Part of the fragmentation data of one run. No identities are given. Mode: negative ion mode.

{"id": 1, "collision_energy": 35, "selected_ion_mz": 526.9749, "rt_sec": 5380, "mz": [328.8830, 382.2448, 443.0152, 463.0438, 481.2275, 483.3889, 499.4612, 509.1490, 510.0214], "intensity": [0.04, 0.04, 1.00, 0.49, 0.07, 0.04, 0.05, 0.52, 0.05]}

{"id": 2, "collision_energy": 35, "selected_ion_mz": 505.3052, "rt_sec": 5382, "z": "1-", "mz": [248.9830, 307.2771, 459.4102], "intensity": [0.04, 1.00, 0.03]}

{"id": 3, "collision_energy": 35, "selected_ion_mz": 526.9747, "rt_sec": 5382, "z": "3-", "mz": [229.3318, 258.8134, 263.3698, 443.0995, 463.1718, 480.3322, 483.3235, 508.3923, 509.3334, 510.4193], "intensity": [0.11, 0.15, 0.12, 0.94, 0.63, 0.12, 0.13, 0.19, 1.00, 0.22]}

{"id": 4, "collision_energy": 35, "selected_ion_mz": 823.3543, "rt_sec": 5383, "mz": [269.1471, 311.0405, 443.2251, 492.3803, 545.2969, 563.2986, 641.0593, 691.3875, 721.3810, 786.5319], "intensity": [1.00, 0.10, 0.08, 0.10, 0.24, 0.35, 0.06, 0.32, 0.08, 0.13]}

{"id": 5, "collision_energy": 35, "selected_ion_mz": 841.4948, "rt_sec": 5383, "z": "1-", "mz": [295.9962, 325.3670, 643.4059, 691.6707, 745.2158, 776.8477, 797.0621, 804.4334, 805.3871, 823.4506], "intensity": [0.74, 0.32, 0.26, 1.00, 0.25, 0.32, 0.60, 0.35, 0.39, 0.74]}

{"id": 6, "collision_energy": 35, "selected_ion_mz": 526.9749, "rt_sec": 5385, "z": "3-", "mz": [324.1760, 443.1889, 463.0289, 480.4107, 481.3483, 483.3824, 495.4006, 508.4393, 509.2812, 1095.5322], "intensity": [0.09, 0.97, 1.00, 0.12, 0.11, 0.24, 0.11, 0.20, 0.83, 0.11]}

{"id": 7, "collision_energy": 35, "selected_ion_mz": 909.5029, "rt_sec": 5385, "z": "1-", "mz": [549.3729, 762.5345, 819.6646, 825.1995, 825.8754, 830.8484, 845.3036, 869.2559, 874.2256, 878.4681], "intensity": [0.34, 0.41, 0.32, 0.14, 0.19, 1.00, 0.60, 0.16, 0.22, 0.19]}

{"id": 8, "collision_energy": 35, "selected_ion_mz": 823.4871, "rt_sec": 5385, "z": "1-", "mz": [269.0515, 443.2159, 545.3157, 563.4363, 564.3230, 567.3610, 691.5164, 751.4547, 778.6608, 805.1679], "intensity": [1.00, 0.08, 0.13, 0.33, 0.12, 0.07, 0.25, 0.13, 0.15, 0.16]}

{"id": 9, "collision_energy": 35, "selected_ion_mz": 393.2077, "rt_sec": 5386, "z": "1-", "mz": [277.2048, 278.1385, 279.1947], "intensity": [0.42, 0.97, 1.00]}

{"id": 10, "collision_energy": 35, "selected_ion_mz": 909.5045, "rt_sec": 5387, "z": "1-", "mz": [634.8940, 701.6968, 790.9649, 817.3071, 825.0056, 862.8915, 865.5178, 873.3455, 890.6896, 892.8745], "intensity": [0.27, 0.30, 0.23, 0.23, 0.32, 0.34, 0.64, 1.00, 0.54, 0.34]}

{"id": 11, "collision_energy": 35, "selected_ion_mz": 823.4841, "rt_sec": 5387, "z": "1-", "mz": [269.1510, 270.2472, 443.3231, 545.2928, 563.4240, 691.3704, 769.1147, 779.7320, 804.4209, 805.4630], "intensity": [1.00, 0.10, 0.08, 0.17, 0.38, 0.18, 0.07, 0.09, 0.11, 0.15]}

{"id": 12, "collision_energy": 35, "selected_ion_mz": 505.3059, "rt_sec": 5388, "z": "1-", "mz": [307.3386, 308.3124, 460.4696], "intensity": [1.00, 0.94, 0.04]}

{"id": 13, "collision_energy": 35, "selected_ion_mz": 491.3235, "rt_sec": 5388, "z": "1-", "mz": [253.2188, 255.2751, 445.3594, 456.0074, 473.3451], "intensity": [0.12, 1.00, 0.05, 0.06, 0.14]}

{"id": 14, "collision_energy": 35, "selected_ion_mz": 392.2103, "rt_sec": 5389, "mz": [276.1703, 277.1782], "intensity": [0.44, 1.00]}

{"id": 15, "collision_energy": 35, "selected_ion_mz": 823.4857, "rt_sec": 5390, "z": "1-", "mz": [269.1535, 538.9379, 545.2318, 563.2455, 673.5577, 675.5430, 691.4543, 777.3126, 779.1794, 805.5726], "intensity": [1.00, 0.12, 0.13, 0.13, 0.09, 0.09, 0.57, 0.10, 0.11, 0.09]}

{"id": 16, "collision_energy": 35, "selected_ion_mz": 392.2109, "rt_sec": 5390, "mz": [276.1695, 277.2554], "intensity": [0.51, 1.00]}

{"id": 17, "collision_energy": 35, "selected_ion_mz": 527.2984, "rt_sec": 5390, "mz": [303.1237, 323.9728, 443.0023, 463.0374, 467.5285, 481.5419, 483.1754, 509.4315, 510.5975], "intensity": [0.04, 0.06, 0.94, 1.00, 0.05, 0.04, 0.08, 0.34, 0.09]}

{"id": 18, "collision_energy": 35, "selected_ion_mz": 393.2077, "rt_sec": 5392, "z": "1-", "mz": [277.1381], "intensity": [1.00]}

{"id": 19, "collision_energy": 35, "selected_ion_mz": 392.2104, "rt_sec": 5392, "mz": [276.2087, 277.2119], "intensity": [0.45, 1.00]}

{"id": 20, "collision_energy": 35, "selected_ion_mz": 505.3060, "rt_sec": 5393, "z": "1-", "mz": [307.3277], "intensity": [1.00]}

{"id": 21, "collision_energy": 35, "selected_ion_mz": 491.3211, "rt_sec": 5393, "mz": [235.0871, 253.1122, 323.1536, 375.2740, 445.3668, 447.3360, 455.3616, 472.8081, 473.4370, 475.5590], "intensity": [0.25, 0.68, 0.17, 0.24, 1.00, 0.23, 0.71, 0.23, 0.47, 0.45]}

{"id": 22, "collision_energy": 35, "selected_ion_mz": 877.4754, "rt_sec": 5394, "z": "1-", "mz": [393.2511, 499.1900, 533.5478, 546.3832, 705.5593, 752.5351, 813.1132, 831.1058, 833.5558, 859.4361], "intensity": [0.18, 0.21, 0.26, 0.19, 0.31, 0.22, 1.00, 0.81, 0.18, 0.49]}

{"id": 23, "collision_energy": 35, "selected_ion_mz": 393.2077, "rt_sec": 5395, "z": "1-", "mz": [277.1017], "intensity": [1.00]}

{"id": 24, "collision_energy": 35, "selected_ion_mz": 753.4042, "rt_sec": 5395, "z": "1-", "mz": [221.0789, 249.1865, 457.1029, 475.3360, 613.4643, 689.2530, 707.5302], "intensity": [0.06, 0.04, 0.15, 0.04, 0.04, 0.11, 1.00]}

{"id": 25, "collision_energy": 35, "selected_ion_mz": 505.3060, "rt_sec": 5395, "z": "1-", "mz": [307.3455, 308.3651], "intensity": [1.00, 0.58]}

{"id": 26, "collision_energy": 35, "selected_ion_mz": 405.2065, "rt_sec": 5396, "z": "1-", "mz": [145.0417, 289.1669, 299.2601, 305.2922, 311.2078, 333.1422, 349.3539, 361.3109, 377.3956, 387.4408], "intensity": [0.16, 0.23, 0.33, 0.16, 0.20, 0.30, 0.47, 1.00, 0.29, 0.83]}

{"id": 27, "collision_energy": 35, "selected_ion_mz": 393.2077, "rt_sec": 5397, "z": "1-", "mz": [276.3386, 277.1857], "intensity": [0.07, 1.00]}

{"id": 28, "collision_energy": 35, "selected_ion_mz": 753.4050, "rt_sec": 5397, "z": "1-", "mz": [221.0770, 249.2751, 457.1791, 475.3716, 689.4493, 707.4366, 709.5368], "intensity": [0.07, 0.09, 0.12, 0.05, 0.10, 1.00, 0.04]}

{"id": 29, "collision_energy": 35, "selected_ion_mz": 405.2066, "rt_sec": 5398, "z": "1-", "mz": [144.9826, 289.3516, 299.2494, 307.2034, 333.2703, 349.3439, 361.3162, 376.2816, 377.3751, 387.2944], "intensity": [0.18, 0.26, 0.51, 0.19, 0.17, 0.59, 1.00, 0.22, 0.42, 0.70]}

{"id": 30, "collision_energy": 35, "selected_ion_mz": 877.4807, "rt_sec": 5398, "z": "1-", "mz": [443.4654, 583.7440, 721.5681, 733.5416, 789.7160, 793.3737, 813.1606, 831.4552, 833.3353, 859.1497], "intensity": [0.35, 0.26, 0.22, 0.20, 0.19, 0.23, 1.00, 0.95, 0.33, 0.57]}

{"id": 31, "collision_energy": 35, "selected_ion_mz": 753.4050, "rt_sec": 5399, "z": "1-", "mz": [221.1294, 249.2021, 457.4427, 458.3727, 462.5475, 476.4528, 690.2707, 707.2147, 708.5383], "intensity": [0.06, 0.05, 0.06, 0.04, 0.03, 0.05, 0.10, 0.05, 1.00]}

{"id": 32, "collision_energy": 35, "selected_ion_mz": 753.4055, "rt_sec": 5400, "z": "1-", "mz": [221.2350, 249.1832, 253.2525, 457.2045, 475.3792, 689.2739, 707.4948, 708.2488], "intensity": [0.11, 0.12, 0.04, 0.10, 0.03, 0.10, 1.00, 0.04]}

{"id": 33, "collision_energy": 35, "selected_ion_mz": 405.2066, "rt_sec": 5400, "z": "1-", "mz": [289.2148, 299.2993, 307.2009, 333.0966, 348.3692, 349.2984, 359.2740, 361.2777, 377.3381, 387.3921], "intensity": [0.38, 0.62, 0.18, 0.27, 0.19, 0.59, 0.21, 1.00, 0.42, 0.79]}

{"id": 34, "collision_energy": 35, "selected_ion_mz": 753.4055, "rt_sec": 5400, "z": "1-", "mz": [223.1700, 250.1931, 458.3585, 472.1532, 475.3304, 608.8589, 690.4913, 707.9539, 708.5597, 735.9908], "intensity": [0.05, 0.05, 0.09, 0.10, 0.05, 0.06, 0.11, 0.34, 1.00, 0.07]}

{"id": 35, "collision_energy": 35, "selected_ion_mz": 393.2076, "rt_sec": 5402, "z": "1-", "mz": [277.1654, 278.1666], "intensity": [1.00, 0.36]}

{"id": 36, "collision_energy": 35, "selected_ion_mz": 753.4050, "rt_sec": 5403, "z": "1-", "mz": [221.1273, 250.2722, 457.3323, 458.3810, 475.4557, 690.4044, 707.2067, 708.5933, 713.9151], "intensity": [0.08, 0.09, 0.06, 0.09, 0.06, 0.11, 0.06, 1.00, 0.04]}

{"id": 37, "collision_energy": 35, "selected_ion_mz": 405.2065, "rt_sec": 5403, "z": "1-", "mz": [145.0380, 300.2762, 304.3242, 350.3717, 361.3441, 362.4100, 377.3504, 378.3211, 387.3358, 388.3357], "intensity": [0.23, 0.37, 0.24, 0.39, 0.27, 1.00, 0.24, 0.38, 0.31, 0.58]}

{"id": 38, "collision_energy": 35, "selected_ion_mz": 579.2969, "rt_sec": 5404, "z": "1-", "mz": [415.4088, 433.4224, 493.3101, 536.2269, 561.5114, 563.9949], "intensity": [0.09, 1.00, 0.06, 0.04, 0.16, 0.05]}

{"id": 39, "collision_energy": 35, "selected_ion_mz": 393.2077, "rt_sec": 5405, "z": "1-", "mz": [277.2152, 278.1597], "intensity": [1.00, 0.18]}

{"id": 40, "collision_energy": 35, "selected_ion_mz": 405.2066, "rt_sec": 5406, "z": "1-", "mz": [290.2413, 299.2518, 300.2534, 349.2671, 350.2208, 361.3129, 362.3435, 377.3173, 387.4243, 388.3862], "intensity": [0.40, 0.51, 0.41, 0.74, 0.42, 0.90, 0.98, 0.45, 0.92, 1.00]}

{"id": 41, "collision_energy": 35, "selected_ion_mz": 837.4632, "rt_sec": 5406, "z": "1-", "mz": [581.3495, 725.6766, 740.4415, 779.7645, 781.0876, 790.3242, 791.3894, 792.2902, 798.7055, 819.4539], "intensity": [0.31, 0.65, 0.34, 0.36, 0.31, 0.31, 1.00, 0.36, 0.74, 0.33]}

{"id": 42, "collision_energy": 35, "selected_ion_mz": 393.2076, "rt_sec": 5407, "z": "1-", "mz": [277.1932, 278.1685], "intensity": [1.00, 0.26]}

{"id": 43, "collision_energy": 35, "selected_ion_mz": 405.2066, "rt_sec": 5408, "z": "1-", "mz": [299.2647, 300.2383, 349.2275, 350.3852, 361.3461, 362.3305, 377.3634, 378.2589, 387.3810, 388.3994], "intensity": [0.65, 0.40, 0.66, 0.58, 0.70, 1.00, 0.50, 0.45, 0.93, 0.59]}

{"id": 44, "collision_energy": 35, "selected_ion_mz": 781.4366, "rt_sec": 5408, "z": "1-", "mz": [487.3806, 569.1815, 583.7236, 594.9533, 597.1231, 643.5595, 670.8871, 716.2740, 729.6596, 735.5911], "intensity": [1.00, 0.81, 0.82, 0.77, 0.73, 0.69, 0.93, 0.84, 0.75, 0.73]}

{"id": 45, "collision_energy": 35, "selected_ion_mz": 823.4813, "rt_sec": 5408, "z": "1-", "mz": [251.1623, 269.2166, 270.2527, 494.6034, 564.2313, 595.6317, 692.6826, 764.8959, 787.7987, 806.4744], "intensity": [0.15, 1.00, 0.24, 0.17, 0.35, 0.42, 0.28, 0.22, 0.22, 0.52]}

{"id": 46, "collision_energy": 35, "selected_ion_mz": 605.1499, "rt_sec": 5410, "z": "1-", "mz": [269.1214, 310.9624, 443.2995, 473.2062, 545.2081, 563.3726, 587.3287], "intensity": [1.00, 0.05, 0.06, 0.30, 0.42, 0.69, 0.12]}

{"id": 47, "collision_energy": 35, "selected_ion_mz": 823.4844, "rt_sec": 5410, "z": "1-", "mz": [269.0698, 270.1987, 397.4224, 494.2518, 546.1883, 692.4877, 786.6210, 788.5002, 805.6888, 806.6441], "intensity": [0.69, 0.77, 0.39, 0.47, 0.31, 1.00, 0.38, 0.39, 0.32, 0.36]}

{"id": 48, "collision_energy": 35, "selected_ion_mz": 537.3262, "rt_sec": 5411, "mz": [253.3068, 362.9931, 461.7162, 475.3348, 491.1442, 492.5807, 493.6783, 510.0690, 519.5653, 520.7275], "intensity": [0.08, 0.04, 0.04, 0.07, 1.00, 0.10, 0.17, 0.04, 0.13, 0.11]}

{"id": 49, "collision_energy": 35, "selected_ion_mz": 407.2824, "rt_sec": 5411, "mz": [343.3283, 389.3466], "intensity": [0.04, 1.00]}

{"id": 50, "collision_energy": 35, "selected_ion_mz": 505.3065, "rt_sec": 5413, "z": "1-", "mz": [307.3217, 459.4035, 487.1104], "intensity": [1.00, 0.04, 0.03]}

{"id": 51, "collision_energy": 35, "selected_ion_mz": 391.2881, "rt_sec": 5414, "mz": [276.2220, 327.2861, 345.1709, 373.2462, 375.2566], "intensity": [1.00, 0.09, 0.79, 0.58, 0.05]}

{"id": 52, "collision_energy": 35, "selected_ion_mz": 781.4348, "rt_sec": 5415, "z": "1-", "mz": [344.2986, 579.5277, 598.3383, 621.4035, 651.4327, 718.5388, 734.8500, 737.6416, 740.0613, 762.9282], "intensity": [0.54, 0.21, 0.22, 0.33, 0.19, 0.22, 1.00, 0.61, 0.21, 0.30]}

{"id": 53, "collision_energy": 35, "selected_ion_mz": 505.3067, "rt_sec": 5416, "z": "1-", "mz": [307.3370], "intensity": [1.00]}

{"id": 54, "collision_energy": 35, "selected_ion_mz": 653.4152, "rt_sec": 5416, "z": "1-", "mz": [217.2195, 391.0673, 434.0805, 453.3907, 494.8860, 510.5414, 565.4507, 607.4064, 609.4651, 635.1448], "intensity": [1.00, 0.06, 0.06, 0.39, 0.10, 0.08, 0.08, 0.30, 0.06, 0.42]}

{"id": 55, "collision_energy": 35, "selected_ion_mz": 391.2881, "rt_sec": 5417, "mz": [147.9422, 276.2654, 337.2067, 345.2014, 371.3459, 373.3226, 375.2812], "intensity": [0.03, 0.87, 0.04, 1.00, 0.04, 0.59, 0.06]}

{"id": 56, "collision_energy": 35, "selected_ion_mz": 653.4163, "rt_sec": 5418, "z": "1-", "mz": [217.2043, 415.5023, 453.3753, 569.1725, 607.4742, 609.3098, 615.3482, 635.2766, 636.0538, 647.7298], "intensity": [1.00, 0.12, 0.42, 0.09, 0.18, 0.23, 0.08, 0.54, 0.11, 0.17]}

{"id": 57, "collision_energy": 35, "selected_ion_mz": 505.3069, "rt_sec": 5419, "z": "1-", "mz": [225.1842, 293.2047, 448.8021, 449.4130, 459.4614, 461.1322, 463.1363, 467.1222, 487.2498, 487.9786], "intensity": [0.25, 0.33, 0.26, 0.36, 1.00, 0.53, 0.28, 0.38, 0.66, 0.58]}

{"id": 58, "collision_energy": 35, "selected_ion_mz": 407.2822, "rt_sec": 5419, "mz": [343.4203, 389.3095], "intensity": [0.04, 1.00]}

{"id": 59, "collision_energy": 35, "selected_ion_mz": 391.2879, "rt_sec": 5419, "mz": [276.1707, 327.3556, 337.2498, 345.2811, 347.2742, 373.3358, 374.3327, 375.4403], "intensity": [1.00, 0.10, 0.06, 0.75, 0.04, 0.49, 0.08, 0.06]}

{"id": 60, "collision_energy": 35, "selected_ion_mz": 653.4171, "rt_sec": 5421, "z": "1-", "mz": [217.2181, 255.2954, 415.4806, 453.3200, 455.1956, 492.5287, 565.5056, 591.4197, 607.4459, 635.3264], "intensity": [1.00, 0.36, 0.05, 0.22, 0.04, 0.06, 0.04, 0.05, 0.08, 0.20]}

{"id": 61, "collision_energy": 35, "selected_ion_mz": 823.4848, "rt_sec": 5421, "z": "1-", "mz": [269.0852, 489.5895, 563.3677, 691.4212, 761.4205, 772.9780, 777.2643, 795.7130, 804.7906, 806.1564], "intensity": [1.00, 0.17, 0.55, 0.31, 0.30, 0.17, 0.22, 0.20, 0.54, 0.29]}

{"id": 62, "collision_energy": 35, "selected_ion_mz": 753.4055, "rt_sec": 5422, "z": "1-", "mz": [295.3289, 458.2560, 459.3615, 477.2180, 537.8234, 627.5052, 701.9738, 709.3881, 737.6099, 749.7803], "intensity": [0.07, 0.06, 0.07, 0.10, 0.06, 0.10, 0.12, 1.00, 0.14, 0.07]}

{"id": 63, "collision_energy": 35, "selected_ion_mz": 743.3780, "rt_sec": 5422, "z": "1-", "mz": [249.1468, 507.3369, 621.9631, 665.4003, 697.3591, 698.9084, 707.5690, 718.4985, 725.0333, 726.8034], "intensity": [0.27, 1.00, 0.23, 0.16, 0.12, 0.16, 0.26, 0.48, 0.42, 0.11]}

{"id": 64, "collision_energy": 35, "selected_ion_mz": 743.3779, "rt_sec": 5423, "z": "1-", "mz": [227.1904, 249.2248, 279.3307, 481.3237, 507.3625, 638.9044, 665.2640, 689.6592, 707.4600, 725.4995], "intensity": [0.18, 0.49, 0.15, 0.21, 0.49, 0.27, 0.32, 0.50, 1.00, 0.39]}

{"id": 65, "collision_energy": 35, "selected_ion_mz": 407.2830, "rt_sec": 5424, "mz": [343.4190, 389.3534], "intensity": [0.04, 1.00]}

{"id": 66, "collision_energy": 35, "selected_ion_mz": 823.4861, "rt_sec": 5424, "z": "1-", "mz": [269.1642, 277.2290, 443.1237, 545.2694, 563.5063, 691.4246, 723.1693, 777.4366, 792.3500, 805.1631], "intensity": [1.00, 0.29, 0.23, 0.25, 0.30, 0.39, 0.21, 0.46, 0.26, 0.39]}

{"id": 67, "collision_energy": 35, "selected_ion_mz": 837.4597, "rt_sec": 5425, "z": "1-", "mz": [314.2768, 385.1945, 446.3331, 733.3528, 761.3807, 787.8024, 795.5706, 797.3338, 813.8076, 821.0743], "intensity": [0.89, 0.55, 0.56, 0.64, 0.73, 0.51, 0.53, 0.33, 0.63, 1.00]}

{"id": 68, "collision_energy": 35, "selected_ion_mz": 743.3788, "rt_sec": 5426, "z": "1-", "mz": [249.1467, 387.1912, 507.4061, 605.5344, 639.3320, 665.4567, 673.1818, 697.0175, 707.5622, 708.1783], "intensity": [0.21, 0.22, 1.00, 0.16, 0.45, 0.41, 0.14, 0.24, 0.87, 0.14]}

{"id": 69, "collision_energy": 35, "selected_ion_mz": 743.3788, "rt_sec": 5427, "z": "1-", "mz": [249.2855, 413.6637, 430.8916, 453.0571, 507.4319, 511.8344, 698.1543, 707.7514, 708.5912, 726.1407], "intensity": [0.25, 0.23, 0.19, 0.21, 1.00, 0.36, 0.19, 0.43, 0.90, 0.97]}

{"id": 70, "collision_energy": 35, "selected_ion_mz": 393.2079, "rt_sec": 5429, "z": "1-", "mz": [276.3428, 277.2046], "intensity": [0.05, 1.00]}

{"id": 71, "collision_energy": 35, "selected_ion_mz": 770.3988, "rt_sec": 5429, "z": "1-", "mz": [327.2096, 445.9105, 686.0218, 689.4993, 701.4314, 710.6329, 724.0805, 751.4556, 752.1968, 766.8433], "intensity": [0.20, 0.67, 0.62, 1.00, 0.17, 0.19, 0.34, 0.97, 0.43, 0.40]}

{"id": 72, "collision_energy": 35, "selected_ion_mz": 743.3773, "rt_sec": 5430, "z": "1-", "mz": [279.3103, 414.6562, 485.2225, 507.6606, 508.8630, 509.6595, 681.1533, 701.6461, 709.5523, 727.4836], "intensity": [0.58, 0.13, 0.12, 0.23, 0.27, 0.12, 1.00, 0.15, 0.16, 0.13]}

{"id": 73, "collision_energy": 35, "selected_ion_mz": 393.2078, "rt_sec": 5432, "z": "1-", "mz": [277.1687], "intensity": [1.00]}

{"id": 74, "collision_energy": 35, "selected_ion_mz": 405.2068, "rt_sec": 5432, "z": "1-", "mz": [349.3072, 361.3526, 387.2848], "intensity": [0.30, 0.06, 1.00]}

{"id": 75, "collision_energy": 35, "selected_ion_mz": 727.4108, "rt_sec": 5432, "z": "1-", "mz": [434.8833, 572.7566, 661.5641, 678.0462, 681.4566, 683.6599, 685.5960, 695.7550, 708.7775, 709.4698], "intensity": [0.08, 0.07, 0.16, 0.07, 1.00, 0.06, 0.06, 0.06, 0.06, 0.06]}

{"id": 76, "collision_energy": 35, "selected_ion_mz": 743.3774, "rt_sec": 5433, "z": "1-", "mz": [428.2596, 507.4371, 612.2338, 639.7528, 659.9167, 666.0538, 686.3068, 700.7359, 708.6048, 726.0609], "intensity": [0.16, 1.00, 0.42, 0.16, 0.21, 0.19, 0.27, 0.64, 0.32, 0.46]}

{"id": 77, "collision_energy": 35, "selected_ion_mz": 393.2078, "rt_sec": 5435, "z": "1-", "mz": [277.1306], "intensity": [1.00]}

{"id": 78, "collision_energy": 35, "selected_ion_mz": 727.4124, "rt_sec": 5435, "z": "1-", "mz": [397.2239, 477.1213, 515.5005, 642.5938, 663.0921, 667.4951, 673.6766, 681.2825, 683.2814, 709.1342], "intensity": [0.06, 0.06, 0.04, 0.12, 0.05, 0.05, 0.07, 1.00, 0.08, 0.10]}

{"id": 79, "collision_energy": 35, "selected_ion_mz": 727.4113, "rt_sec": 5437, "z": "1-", "mz": [397.1474, 415.3754, 568.7783, 582.9486, 648.0497, 649.4610, 663.0945, 681.2787, 683.3427], "intensity": [0.08, 0.06, 0.03, 0.04, 0.04, 0.04, 0.06, 1.00, 0.03]}

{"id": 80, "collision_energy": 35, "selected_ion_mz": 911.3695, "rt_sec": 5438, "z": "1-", "mz": [407.7002, 491.4531, 637.5704, 699.2748, 807.3903, 837.9475, 856.9603, 865.6415, 874.5248, 901.6618], "intensity": [0.23, 0.32, 0.25, 0.37, 0.44, 0.28, 1.00, 0.64, 0.43, 0.41]}

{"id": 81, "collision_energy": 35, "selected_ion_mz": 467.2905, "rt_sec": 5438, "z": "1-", "mz": [269.2868, 421.2293, 449.3383, 450.4490], "intensity": [1.00, 0.05, 0.68, 0.16]}

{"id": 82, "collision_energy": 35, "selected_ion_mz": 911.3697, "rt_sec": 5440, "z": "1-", "mz": [363.7462, 397.1257, 633.4624, 762.5836, 795.7014, 815.5259, 837.6196, 864.8912, 875.2424, 893.2356], "intensity": [0.23, 0.28, 0.30, 0.21, 0.67, 0.41, 0.26, 0.31, 0.63, 1.00]}

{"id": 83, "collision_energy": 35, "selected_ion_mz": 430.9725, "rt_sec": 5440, "mz": [145.1143, 169.0434, 269.1400, 281.0594, 328.3346, 366.1651, 385.3274, 387.2866, 412.2332, 413.4144], "intensity": [0.23, 0.81, 0.46, 1.00, 0.10, 0.13, 0.34, 0.25, 0.41, 0.23]}

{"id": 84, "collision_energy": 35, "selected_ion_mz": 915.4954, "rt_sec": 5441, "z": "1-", "mz": [517.5969, 557.1628, 631.0768, 813.4893, 841.3381, 869.6812, 871.8320, 878.7996, 897.0275], "intensity": [0.44, 0.38, 0.27, 0.29, 0.18, 0.29, 0.67, 0.13, 1.00]}

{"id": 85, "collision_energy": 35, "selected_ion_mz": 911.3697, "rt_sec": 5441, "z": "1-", "mz": [343.1764, 531.2902, 597.6277, 623.2923, 809.6973, 865.7459, 866.7448, 867.5211, 893.2619, 894.0986], "intensity": [0.15, 0.22, 0.15, 0.21, 0.17, 0.16, 0.23, 0.25, 1.00, 0.55]}

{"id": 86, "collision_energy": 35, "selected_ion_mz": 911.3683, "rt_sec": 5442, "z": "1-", "mz": [291.0532, 521.4990, 579.0405, 614.5685, 640.8636, 818.4514, 850.5755, 867.6674, 892.6028, 893.4009], "intensity": [0.30, 0.68, 0.99, 0.37, 0.45, 0.31, 0.37, 0.72, 0.65, 1.00]}

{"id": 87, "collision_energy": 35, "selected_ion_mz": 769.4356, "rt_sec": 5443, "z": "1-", "mz": [393.4177, 447.3207, 625.7115, 639.4507, 722.7524, 723.6639, 728.6919, 731.4286, 737.2689, 751.3763], "intensity": [0.72, 0.64, 0.53, 0.66, 0.64, 0.98, 0.87, 0.95, 0.71, 1.00]}

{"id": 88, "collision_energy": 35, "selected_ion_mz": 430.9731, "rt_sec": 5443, "mz": [145.0408, 169.0439, 231.1299, 269.1691, 281.0505, 340.2687, 384.0987, 385.1630, 394.7323, 413.3739], "intensity": [0.14, 1.00, 0.14, 0.20, 0.49, 0.09, 0.09, 0.14, 0.11, 0.47]}

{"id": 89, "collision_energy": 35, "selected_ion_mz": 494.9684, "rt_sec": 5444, "mz": [431.0673, 476.3564], "intensity": [1.00, 0.04]}

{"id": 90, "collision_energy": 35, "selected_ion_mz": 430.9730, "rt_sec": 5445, "mz": [169.0106, 231.1817, 269.2697, 281.0809, 347.2357, 368.4345, 386.4024, 411.2644, 412.2263, 413.2917], "intensity": [0.99, 0.09, 0.27, 1.00, 0.10, 0.09, 0.08, 0.10, 0.14, 0.42]}

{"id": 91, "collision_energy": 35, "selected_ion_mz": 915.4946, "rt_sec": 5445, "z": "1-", "mz": [643.7056, 733.4103, 757.7006, 773.3768, 805.7748, 831.6332, 853.5822, 861.6779, 888.1196, 896.6290], "intensity": [0.51, 0.24, 0.21, 0.29, 0.30, 0.17, 0.32, 0.30, 1.00, 0.33]}

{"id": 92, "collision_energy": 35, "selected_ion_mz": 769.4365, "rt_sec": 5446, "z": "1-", "mz": [277.3473, 435.7998, 508.9984, 515.0865, 623.8217, 635.5853, 637.7728, 705.1885, 723.4135, 750.8875], "intensity": [0.31, 0.37, 0.42, 0.40, 0.36, 0.92, 0.41, 1.00, 0.49, 0.31]}

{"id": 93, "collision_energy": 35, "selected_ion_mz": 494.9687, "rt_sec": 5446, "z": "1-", "mz": [431.1022], "intensity": [1.00]}

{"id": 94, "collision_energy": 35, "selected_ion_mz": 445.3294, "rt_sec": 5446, "mz": [143.0274, 173.0171, 271.3150, 327.2221, 381.0875, 395.3835, 399.3322, 401.3056, 415.2953, 427.4486], "intensity": [0.57, 0.19, 1.00, 0.23, 0.68, 0.09, 0.20, 0.16, 0.36, 0.29]}

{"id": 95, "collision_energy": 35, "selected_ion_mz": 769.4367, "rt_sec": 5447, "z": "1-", "mz": [437.3745, 565.4559, 635.5463, 649.3678, 681.4773, 705.2134, 723.0269, 741.7010, 749.5546, 751.3699], "intensity": [0.31, 1.00, 0.53, 0.35, 0.35, 0.27, 0.49, 0.38, 0.44, 0.38]}

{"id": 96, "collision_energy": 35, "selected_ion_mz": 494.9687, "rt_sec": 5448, "mz": [431.0475], "intensity": [1.00]}

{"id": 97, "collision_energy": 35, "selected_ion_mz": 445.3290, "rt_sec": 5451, "mz": [143.0171, 154.9543, 172.9856, 271.2900, 313.3529, 381.0648, 399.1359, 401.2733, 415.3871, 427.2744], "intensity": [0.49, 0.10, 0.08, 1.00, 0.18, 0.45, 0.14, 0.07, 0.14, 0.32]}

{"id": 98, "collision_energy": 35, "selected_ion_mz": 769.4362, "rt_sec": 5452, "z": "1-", "mz": [365.3714, 413.2820, 543.8569, 570.0571, 625.8726, 664.2334, 669.6008, 676.6251, 725.8403, 752.2838], "intensity": [0.20, 0.33, 0.88, 0.21, 0.63, 0.48, 1.00, 0.39, 0.28, 0.19]}

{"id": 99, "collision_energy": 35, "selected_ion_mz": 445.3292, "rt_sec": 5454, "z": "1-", "mz": [142.9214, 154.9507, 173.1051, 271.3116, 313.2776, 353.3604, 381.1391, 399.2089, 415.4201, 427.3567], "intensity": [0.57, 0.06, 0.19, 1.00, 0.10, 0.09, 0.50, 0.20, 0.09, 0.23]}

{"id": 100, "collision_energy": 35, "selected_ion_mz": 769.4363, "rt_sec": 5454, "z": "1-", "mz": [440.3084, 464.7488, 529.1675, 627.4360, 685.9084, 686.5714, 690.8096, 713.0193, 723.9846, 726.1898], "intensity": [0.34, 0.25, 0.23, 0.27, 0.45, 1.00, 0.29, 0.22, 0.66, 0.59]}

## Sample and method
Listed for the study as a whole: Petroselinum crispum, blank sample
Mass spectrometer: LTQ-FT (Thermo Fisher Scientific)
Run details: tissue: shoot; organism: Petroselinum crispum; cultivar: Paramount
Dataset: LC-MS analysis of parsley
